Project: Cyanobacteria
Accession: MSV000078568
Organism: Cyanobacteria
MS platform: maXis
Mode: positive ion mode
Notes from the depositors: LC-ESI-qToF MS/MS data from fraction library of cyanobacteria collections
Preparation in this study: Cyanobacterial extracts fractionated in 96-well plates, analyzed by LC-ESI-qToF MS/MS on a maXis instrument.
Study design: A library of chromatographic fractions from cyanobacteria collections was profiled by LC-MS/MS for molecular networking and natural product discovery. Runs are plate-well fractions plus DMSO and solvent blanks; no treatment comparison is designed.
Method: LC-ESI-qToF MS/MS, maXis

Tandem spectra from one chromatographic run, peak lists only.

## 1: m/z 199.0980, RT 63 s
	[158.0049, 10000]
	[159.9671, 7457]
	[134.9475, 6800]
	[158.9600, 6062]
	[156.9655, 4915]
	[174.9761, 4915]
	[113.9797, 4262]
	[137.9620, 4262]
	[179.1089, 4179]
	[179.0663, 4098]
	[128.9456, 3933]
	[139.0043, 3769]
	[196.9139, 3688]
	[176.8970, 3524]
	[181.0453, 3524]
	[197.1206, 3524]
	[121.0361, 3360]
	[155.9629, 3360]
	[167.1016, 3360]
	[179.9907, 3360]
	[160.9636, 3279]
	[184.0949, 3279]
	[150.9066, 3114]
	[165.0880, 3031]
	[176.9685, 3031]
	[133.0986, 2950]
	[180.9409, 2950]
	[182.0187, 2950]

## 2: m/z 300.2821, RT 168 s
	[219.0989, 10000]
	[140.1436, 9591]
	[263.7317, 7835]
	[220.1037, 7604]
	[162.9706, 6489]
	[180.9842, 5848]
	[221.1133, 4855]
	[298.1808, 4502]
	[257.9665, 4036]
	[220.9314, 3977]
	[210.0748, 3568]
	[141.1385, 3449]
	[257.2446, 3449]
	[255.1752, 3217]
	[171.1238, 3040]
	[179.9570, 3040]
	[239.1006, 2983]
	[264.2280, 2983]
	[281.0656, 2983]
	[298.1091, 2983]
	[298.3212, 2983]
	[218.8683, 2924]
	[225.0089, 2865]
	[176.0060, 2808]
	[190.9741, 2808]
	[278.0108, 2808]
	[279.8857, 2808]
	[188.9880, 2749]

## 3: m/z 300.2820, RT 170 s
	[140.1427, 10000]
	[162.9714, 7863]
	[283.0410, 3544]
	[257.2471, 3302]
	[220.0948, 3204]
	[221.1058, 3156]
	[184.8951, 3107]
	[215.9189, 3107]
	[195.1526, 3059]
	[270.9084, 3059]
	[281.1890, 2864]
	[280.0454, 2719]
	[180.9815, 2670]
	[269.1357, 2621]
	[279.0736, 2573]
	[137.0634, 2524]
	[220.1184, 2524]
	[141.0509, 2476]
	[261.0797, 2476]
	[291.7664, 2476]
	[276.2116, 2427]
	[206.1440, 2379]
	[121.0711, 2330]
	[180.0611, 2330]
	[180.1118, 2330]
	[237.1425, 2330]
	[298.1632, 2330]
	[146.0947, 2281]

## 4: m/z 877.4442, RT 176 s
	[470.1767, 10000]
	[472.1743, 4585]
	[371.1067, 2651]
	[452.1674, 1902]
	[471.1787, 1824]
	[434.1556, 1757]
	[353.1009, 1722]
	[473.1721, 1555]
	[454.1559, 1343]
	[474.1712, 1174]
	[453.1736, 1096]
	[435.1581, 1063]
	[307.1215, 906]
	[475.1753, 772]
	[373.1086, 760]
	[372.1194, 727]
	[320.1127, 716]
	[355.0943, 716]
	[468.1544, 693]
	[358.9732, 649]
	[337.1277, 638]
	[460.9444, 638]
	[373.2075, 615]
	[437.1797, 615]
	[501.1267, 615]
	[611.3986, 615]
	[145.0979, 604]
	[93.0689, 582]

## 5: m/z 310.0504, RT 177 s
	[275.1970, 10000]
	[110.1024, 8082]
	[109.1001, 7998]
	[308.1214, 6751]
	[273.1860, 6667]
	[237.1565, 5917]
	[276.1978, 5832]
	[308.1876, 5248]
	[218.9973, 4749]
	[265.1437, 4749]
	[249.1429, 4667]
	[264.1529, 4667]
	[181.1172, 4583]
	[147.1161, 4416]
	[287.1267, 4416]
	[292.2044, 4416]
	[145.0713, 4332]
	[280.0914, 4332]
	[189.1297, 4250]
	[140.1373, 4083]
	[248.1198, 4083]
	[249.1869, 4083]
	[136.1140, 3999]
	[157.1030, 3999]
	[166.0916, 3999]
	[180.1088, 3999]
	[209.1492, 3999]
	[248.0445, 3999]

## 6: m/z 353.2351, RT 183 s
	[351.2091, 10000]
	[335.2129, 4219]
	[215.1444, 2783]
	[330.9727, 1957]
	[199.1111, 1835]
	[195.1413, 1804]
	[344.6608, 1804]
	[46.9760, 1774]
	[217.0859, 1774]
	[185.0817, 1743]
	[113.0570, 1713]
	[197.0868, 1713]
	[127.1145, 1682]
	[145.0978, 1620]
	[252.1682, 1620]
	[269.1551, 1590]
	[169.0927, 1559]
	[265.0857, 1559]
	[313.1931, 1559]
	[218.1501, 1529]
	[261.0698, 1529]
	[101.0598, 1498]
	[112.0857, 1498]
	[121.0973, 1498]
	[179.1119, 1437]
	[179.1353, 1437]
	[272.0789, 1437]
	[280.0784, 1437]

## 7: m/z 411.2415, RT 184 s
	[365.1937, 10000]
	[391.2439, 4332]
	[367.1839, 2666]
	[392.2517, 2026]
	[391.2090, 1974]
	[366.1924, 1692]
	[408.2451, 1641]
	[277.1483, 1615]
	[368.0769, 1615]
	[390.2480, 1615]
	[254.9097, 1564]
	[163.1229, 1539]
	[303.2005, 1461]
	[373.0193, 1461]
	[351.2098, 1436]
	[256.7274, 1410]
	[258.1804, 1410]
	[223.0217, 1385]
	[339.9659, 1359]
	[346.1628, 1333]
	[394.1291, 1333]
	[240.0838, 1308]
	[316.1963, 1282]
	[387.1545, 1282]
	[121.0995, 1257]
	[180.1053, 1257]
	[366.1397, 1257]
	[376.2282, 1257]

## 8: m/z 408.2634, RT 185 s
	[365.1939, 10000]
	[406.2433, 5835]
	[279.1581, 5757]
	[241.1763, 5454]
	[372.2256, 5454]
	[262.1543, 5078]
	[219.1331, 4546]
	[126.0353, 4395]
	[323.1682, 4395]
	[332.1325, 4243]
	[329.1685, 4167]
	[344.2288, 4167]
	[388.2441, 4167]
	[269.0964, 4092]
	[165.0853, 3940]
	[267.1052, 3865]
	[115.0701, 3789]
	[219.0919, 3789]
	[349.0609, 3789]
	[309.1655, 3711]
	[358.1028, 3711]
	[100.0738, 3560]
	[119.0842, 3560]
	[267.1573, 3560]
	[223.1049, 3484]
	[304.1612, 3484]
	[173.1028, 3408]
	[324.1898, 3408]

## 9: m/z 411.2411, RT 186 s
	[365.1945, 10000]
	[262.1514, 8059]
	[409.2173, 3298]
	[297.1666, 3094]
	[367.1833, 3094]
	[309.1641, 2892]
	[409.2574, 2754]
	[366.1955, 2687]
	[285.1038, 2449]
	[409.1673, 2313]
	[151.0776, 2279]
	[318.1084, 2279]
	[223.1276, 2177]
	[324.1861, 2075]
	[324.8602, 1870]
	[149.0418, 1836]
	[135.0829, 1769]
	[155.0419, 1734]
	[224.1406, 1734]
	[327.0521, 1734]
	[390.2480, 1734]
	[180.1117, 1700]
	[206.1210, 1700]
	[143.0259, 1667]
	[205.0851, 1667]
	[223.0900, 1667]
	[142.0264, 1633]
	[166.0662, 1633]

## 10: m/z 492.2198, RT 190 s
	[137.0587, 10000]
	[312.1764, 7530]
	[466.6887, 7415]
	[145.1004, 7305]
	[413.1337, 6740]
	[133.0711, 6630]
	[480.6887, 6520]
	[288.9312, 6405]
	[478.3047, 6070]
	[177.0929, 5955]
	[183.0971, 5845]
	[216.1384, 5845]
	[332.1291, 5730]
	[360.9182, 5730]
	[490.3368, 5730]
	[239.1210, 5620]
	[165.0241, 5395]
	[276.1223, 5280]
	[333.0838, 5280]
	[415.0413, 5280]
	[449.2138, 5280]
	[458.4613, 5280]
	[286.2613, 5170]
	[330.1552, 5170]
	[181.0828, 5058]
	[242.0879, 5058]
	[361.2019, 5058]
	[140.9469, 4945]

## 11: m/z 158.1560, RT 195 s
	[158.1525, 10000]
	[102.0898, 1902]
	[117.9834, 903]
	[97.0115, 781]
	[106.9931, 707]
	[75.0857, 549]
	[116.9726, 549]
	[138.9502, 549]
	[139.0441, 512]
	[97.9961, 500]
	[103.0908, 475]
	[113.9668, 475]
	[137.9946, 464]
	[142.0715, 464]
	[100.0758, 451]
	[96.0904, 439]

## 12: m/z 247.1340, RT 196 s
	[187.1152, 10000]
	[204.1040, 10000]
	[183.0685, 9876]
	[107.0836, 9379]
	[127.1102, 8000]
	[167.0887, 7503]
	[149.0638, 7124]
	[201.1396, 6876]
	[164.9167, 6627]
	[177.1273, 6627]
	[185.1767, 6627]
	[222.1191, 6627]
	[231.1374, 6627]
	[163.0663, 6379]
	[171.1393, 6252]
	[230.1092, 6252]
	[188.1258, 6127]
	[145.1226, 6000]
	[147.1142, 6000]
	[143.9996, 5876]
	[183.1375, 5876]
	[173.0898, 5752]
	[184.0705, 5752]
	[193.1229, 5624]
	[244.1329, 5624]
	[245.0928, 5624]
	[130.9581, 5500]
	[245.1821, 5500]

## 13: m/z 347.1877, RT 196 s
	[345.2158, 10000]
	[219.0861, 9045]
	[262.1602, 8833]
	[263.0935, 7980]
	[261.0862, 7553]
	[345.1664, 7236]
	[183.0686, 7020]
	[299.1628, 6915]
	[327.2432, 6703]
	[269.1118, 6382]
	[154.0573, 5959]
	[207.1025, 5744]
	[189.0911, 5532]
	[318.1229, 5427]
	[171.0950, 5106]
	[247.1306, 5106]
	[251.1581, 5106]
	[201.0783, 4789]
	[209.9795, 4789]
	[294.0793, 4789]
	[270.1130, 4683]
	[292.0826, 4683]
	[162.9723, 4573]
	[242.1096, 4573]
	[195.0053, 4468]
	[264.1212, 4468]
	[265.0730, 4362]
	[268.1115, 4362]

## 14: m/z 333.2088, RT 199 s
	[331.1852, 10000]
	[189.0820, 4591]
	[297.0905, 3422]
	[300.0835, 2373]
	[179.1035, 2179]
	[147.0797, 2100]
	[263.0767, 2061]
	[153.1322, 1984]
	[135.0807, 1906]
	[151.0753, 1906]
	[291.1038, 1906]
	[235.0970, 1868]
	[275.1975, 1868]
	[305.1410, 1829]
	[190.1250, 1711]
	[295.1383, 1711]
	[107.9648, 1672]
	[161.0570, 1634]
	[281.1055, 1595]
	[295.1144, 1595]
	[305.1758, 1595]
	[121.0974, 1556]
	[131.0970, 1556]
	[224.0186, 1556]
	[274.1810, 1556]
	[186.1394, 1517]
	[315.1832, 1517]
	[239.1395, 1479]

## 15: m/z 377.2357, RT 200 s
	[375.2136, 10000]
	[375.2464, 8168]
	[331.1075, 7481]
	[301.0734, 4888]
	[311.1613, 4810]
	[306.2237, 4659]
	[327.2076, 4581]
	[97.1038, 4352]
	[167.2021, 4274]
	[295.1080, 4274]
	[121.0998, 4198]
	[266.1373, 4198]
	[268.9957, 4198]
	[275.1116, 4198]
	[172.7969, 4123]
	[298.1691, 4123]
	[173.1293, 3969]
	[203.1036, 3969]
	[165.0908, 3894]
	[293.1998, 3894]
	[322.2474, 3894]
	[333.2016, 3894]
	[320.1316, 3816]
	[223.0459, 3740]
	[241.1353, 3740]
	[374.8365, 3740]
	[317.1868, 3665]
	[163.0004, 3587]

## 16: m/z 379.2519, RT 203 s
	[377.2286, 10000]
	[324.2042, 371]
	[195.1234, 365]
	[100.1137, 342]
	[286.7969, 330]
	[152.9107, 312]
	[377.0859, 312]
	[296.9911, 301]
	[321.2509, 301]
	[270.1489, 295]
	[219.1391, 290]
	[298.2134, 290]
	[311.1714, 284]
	[319.1282, 284]
	[360.1699, 284]
	[265.7376, 278]
	[346.1963, 278]
	[107.0836, 272]
	[153.0855, 272]
	[243.0519, 272]
	[175.0724, 266]
	[309.0194, 266]
	[331.2120, 266]
	[337.1572, 266]
	[292.2323, 260]

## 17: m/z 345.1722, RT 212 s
	[122.0939, 10000]
	[343.2192, 5269]
	[281.1901, 5031]
	[343.1870, 4490]
	[279.2065, 3473]
	[326.2158, 3414]
	[123.0987, 3293]
	[200.0064, 3113]
	[293.2197, 3113]
	[105.0747, 3054]
	[198.0325, 3054]
	[269.0674, 3054]
	[317.1437, 3054]
	[152.0308, 2994]
	[187.0991, 2994]
	[247.1243, 2935]
	[303.1705, 2935]
	[170.1123, 2755]
	[245.1539, 2755]
	[265.1798, 2755]
	[299.2109, 2755]
	[318.2257, 2755]
	[151.1486, 2694]
	[211.1433, 2694]
	[218.1120, 2694]
	[323.2552, 2694]
	[343.1506, 2694]
	[199.1501, 2635]

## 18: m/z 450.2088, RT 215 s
	[381.2584, 10000]
	[251.0973, 8791]
	[318.2105, 8635]
	[156.0195, 8484]
	[367.1829, 8332]
	[277.1939, 7426]
	[223.1340, 6821]
	[207.1734, 6665]
	[329.1458, 6665]
	[194.0580, 6514]
	[402.3137, 6514]
	[252.0286, 6212]
	[121.0970, 6060]
	[159.0271, 6060]
	[165.0670, 6060]
	[434.2290, 6060]
	[133.9837, 5909]
	[237.2127, 5909]
	[402.2418, 5909]
	[261.0820, 5758]
	[279.9445, 5758]
	[341.1991, 5758]
	[279.1093, 5607]
	[302.1573, 5607]
	[372.2114, 5607]
	[434.2746, 5607]
	[263.1249, 5456]
	[448.1709, 5456]

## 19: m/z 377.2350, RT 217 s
	[277.2140, 10000]
	[323.2526, 8064]
	[353.1288, 7551]
	[375.2067, 6636]
	[319.1558, 6225]
	[163.0734, 6123]
	[197.1004, 5716]
	[159.1125, 5513]
	[199.1274, 5411]
	[264.8390, 5411]
	[109.9799, 5305]
	[119.0861, 5102]
	[343.2059, 5000]
	[163.1522, 4898]
	[305.1298, 4593]
	[201.1461, 4492]
	[221.0756, 4492]
	[235.1330, 4492]
	[351.2016, 4492]
	[107.0462, 4388]
	[209.9587, 4388]
	[269.8734, 4286]
	[195.1374, 4184]
	[287.1704, 4184]
	[310.0025, 4184]
	[278.0729, 4083]
	[91.0522, 3981]
	[127.0066, 3981]

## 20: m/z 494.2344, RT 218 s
	[492.2093, 10000]
	[355.1833, 1281]
	[183.0940, 1158]
	[464.2358, 1070]
	[367.1776, 983]
	[246.0768, 948]
	[353.1890, 948]
	[459.2191, 930]
	[202.0350, 912]
	[251.0966, 912]
	[288.9373, 895]
	[369.1807, 877]
	[419.6757, 860]
	[140.0680, 842]
	[285.1471, 842]
	[212.0956, 825]
	[295.1890, 825]
	[195.0633, 807]
	[237.0292, 807]
	[271.1634, 807]
	[350.0726, 807]
	[385.1827, 807]
	[186.0141, 790]
	[237.1977, 790]
	[351.1903, 790]
	[136.0421, 772]
	[281.1417, 772]
	[295.2198, 772]

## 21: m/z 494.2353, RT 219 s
	[492.2101, 10000]
	[417.1575, 1934]
	[491.2572, 1150]
	[355.0692, 933]
	[327.1956, 917]
	[387.0168, 917]
	[415.2796, 900]
	[229.1712, 883]
	[387.1343, 883]
	[363.6830, 867]
	[472.8477, 867]
	[183.0563, 850]
	[441.2085, 850]
	[265.1761, 833]
	[175.1485, 817]
	[105.0724, 800]
	[237.0826, 800]
	[356.2252, 783]
	[388.3846, 783]
	[147.1161, 767]
	[297.1379, 767]
	[368.1756, 767]
	[167.1089, 750]
	[386.1911, 750]
	[420.9814, 750]
	[185.0246, 733]
	[236.0618, 733]
	[267.0833, 733]

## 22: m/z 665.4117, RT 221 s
	[355.1837, 10000]
	[356.1866, 2222]
	[333.2005, 991]
	[357.1979, 833]
	[334.2066, 787]
	[371.2116, 759]
	[435.2330, 759]
	[316.0810, 676]
	[213.1579, 611]
	[351.1723, 611]
	[131.0900, 537]
	[663.5081, 518]
	[568.2404, 500]
	[202.8763, 491]
	[399.2266, 491]
	[269.0799, 482]
	[332.1649, 482]
	[449.2566, 482]
	[587.0585, 472]
	[437.6874, 463]
	[620.3533, 463]
	[223.1315, 444]
	[359.2103, 444]
	[497.2755, 444]
	[551.1437, 444]
	[243.1044, 435]
	[374.1769, 435]
	[380.2614, 435]

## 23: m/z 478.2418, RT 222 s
	[217.1077, 10000]
	[423.0957, 9039]
	[206.1609, 8844]
	[182.0829, 8654]
	[235.1120, 8654]
	[343.1253, 8458]
	[383.2324, 8458]
	[315.1051, 8268]
	[371.1684, 8268]
	[458.2603, 8268]
	[443.2598, 7883]
	[453.2381, 7883]
	[357.0374, 7693]
	[342.2852, 7497]
	[476.3082, 7497]
	[322.1465, 7307]
	[384.1602, 7307]
	[475.2299, 7307]
	[400.1309, 7112]
	[418.1491, 7112]
	[247.1272, 6922]
	[268.0687, 6922]
	[404.1690, 6922]
	[110.9737, 6732]
	[252.9178, 6732]
	[317.1186, 6732]
	[355.1970, 6732]

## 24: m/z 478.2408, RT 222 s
	[476.2286, 10000]
	[163.1091, 8509]
	[433.1353, 8509]
	[207.1192, 8360]
	[476.1795, 8360]
	[147.1137, 7611]
	[413.1449, 7611]
	[448.1588, 7611]
	[476.2971, 7463]
	[415.2188, 7314]
	[380.0476, 7166]
	[432.0176, 7166]
	[353.1815, 7018]
	[428.8381, 6869]
	[136.0746, 6717]
	[299.0555, 6717]
	[462.2230, 6717]
	[166.0813, 6569]
	[316.0913, 6569]
	[361.1746, 6569]
	[374.7274, 6569]
	[456.6806, 6569]
	[466.2750, 6569]
	[209.0946, 6420]
	[205.1218, 6272]
	[411.2271, 6272]
	[417.1421, 6272]
	[458.2301, 6272]

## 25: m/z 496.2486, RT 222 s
	[494.2250, 10000]
	[478.2301, 8061]
	[479.2318, 2606]
	[480.2328, 2364]
	[466.1976, 1971]
	[204.0571, 1636]
	[140.0690, 1545]
	[390.1752, 1515]
	[416.8304, 1485]
	[458.2654, 1485]
	[494.5554, 1485]
	[151.0211, 1454]
	[159.0574, 1394]
	[185.0544, 1364]
	[425.1941, 1364]
	[481.2335, 1364]
	[493.3239, 1364]
	[170.0471, 1333]
	[263.1349, 1333]
	[233.1870, 1272]
	[389.1498, 1272]
	[435.0511, 1272]
	[155.0690, 1243]
	[491.1734, 1243]
	[177.1216, 1212]
	[243.0669, 1212]
	[261.2303, 1212]
	[352.0677, 1212]

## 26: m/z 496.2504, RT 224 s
	[494.2170, 10000]
	[480.2269, 6165]
	[478.2304, 5712]
	[479.2360, 4354]
	[476.2077, 2648]
	[481.2358, 2439]
	[205.0448, 2300]
	[298.0752, 2021]
	[402.0905, 1985]
	[493.2238, 1882]
	[476.7204, 1811]
	[442.2834, 1777]
	[248.9606, 1637]
	[267.0592, 1603]
	[216.0588, 1533]
	[355.1816, 1533]
	[491.1689, 1533]
	[480.2774, 1463]
	[214.8435, 1428]
	[239.0219, 1428]
	[377.2242, 1428]
	[449.2211, 1428]
	[293.7954, 1394]
	[296.2397, 1394]
	[476.4640, 1394]
	[295.1240, 1358]
	[394.1639, 1358]
	[437.1957, 1358]

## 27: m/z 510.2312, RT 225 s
	[336.0576, 10000]
	[492.2120, 9955]
	[295.0564, 8491]
	[260.0865, 5807]
	[494.2120, 4617]
	[493.2080, 3850]
	[508.1811, 3491]
	[460.1808, 3264]
	[231.0829, 3219]
	[338.0577, 2972]
	[297.0531, 2904]
	[251.0271, 2544]
	[337.0574, 2455]
	[216.0621, 2229]
	[253.0310, 1959]
	[462.1865, 1936]
	[480.1949, 1847]
	[449.7830, 1712]
	[329.0406, 1689]
	[458.2478, 1666]
	[461.1851, 1644]
	[463.2054, 1554]
	[294.0532, 1509]
	[220.0710, 1396]
	[308.0595, 1396]
	[242.0412, 1351]
	[350.0719, 1351]
	[164.0398, 1328]

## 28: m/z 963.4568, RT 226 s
	[492.2116, 10000]
	[494.2122, 4480]
	[493.2098, 2078]
	[478.2308, 1713]
	[495.2192, 869]
	[496.2252, 862]
	[480.2292, 688]
	[479.2286, 546]
	[497.2314, 496]
	[510.2292, 496]
	[498.2328, 490]
	[496.3086, 434]
	[511.2332, 391]
	[295.0646, 378]
	[481.2297, 378]
	[510.1913, 372]
	[461.1111, 335]
	[659.3826, 335]
	[568.7389, 323]
	[540.3292, 310]
	[746.1466, 298]
	[242.1929, 285]
	[499.1949, 285]
	[506.1965, 285]
	[916.2078, 285]
	[275.1341, 279]
	[450.2010, 279]
	[460.1756, 279]

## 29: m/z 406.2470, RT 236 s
	[388.2292, 10000]
	[370.2206, 5039]
	[389.2317, 3572]
	[178.0679, 2448]
	[331.1851, 1802]
	[371.2212, 1713]
	[192.0864, 1390]
	[218.1043, 1334]
	[152.0542, 1068]
	[166.0656, 923]
	[390.2285, 890]
	[356.2014, 868]
	[97.0099, 834]
	[357.2071, 823]
	[372.2168, 823]
	[256.1222, 812]
	[338.1887, 745]
	[203.1120, 690]
	[177.0648, 656]
	[321.1548, 656]
	[135.0762, 645]
	[174.0365, 645]
	[201.0608, 634]
	[356.7186, 634]
	[163.0462, 623]
	[249.9832, 612]
	[204.0823, 601]
	[280.0356, 601]

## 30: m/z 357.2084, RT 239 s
	[279.1889, 10000]
	[339.2068, 8285]
	[266.0881, 7428]
	[214.1269, 7284]
	[355.0923, 7140]
	[173.9996, 6715]
	[183.1967, 6715]
	[203.1374, 6715]
	[251.0886, 6715]
	[279.1201, 6715]
	[313.1723, 6427]
	[195.0970, 6139]
	[278.2167, 6139]
	[197.1317, 6001]
	[209.9420, 6001]
	[298.3062, 6001]
	[189.1274, 5857]
	[207.1396, 5713]
	[213.1262, 5713]
	[220.9785, 5713]
	[285.2182, 5713]
	[219.0802, 5570]
	[315.1655, 5570]
	[133.0710, 5429]
	[227.0374, 5429]
	[231.8975, 5429]
	[335.3359, 5285]
	[211.1000, 5141]
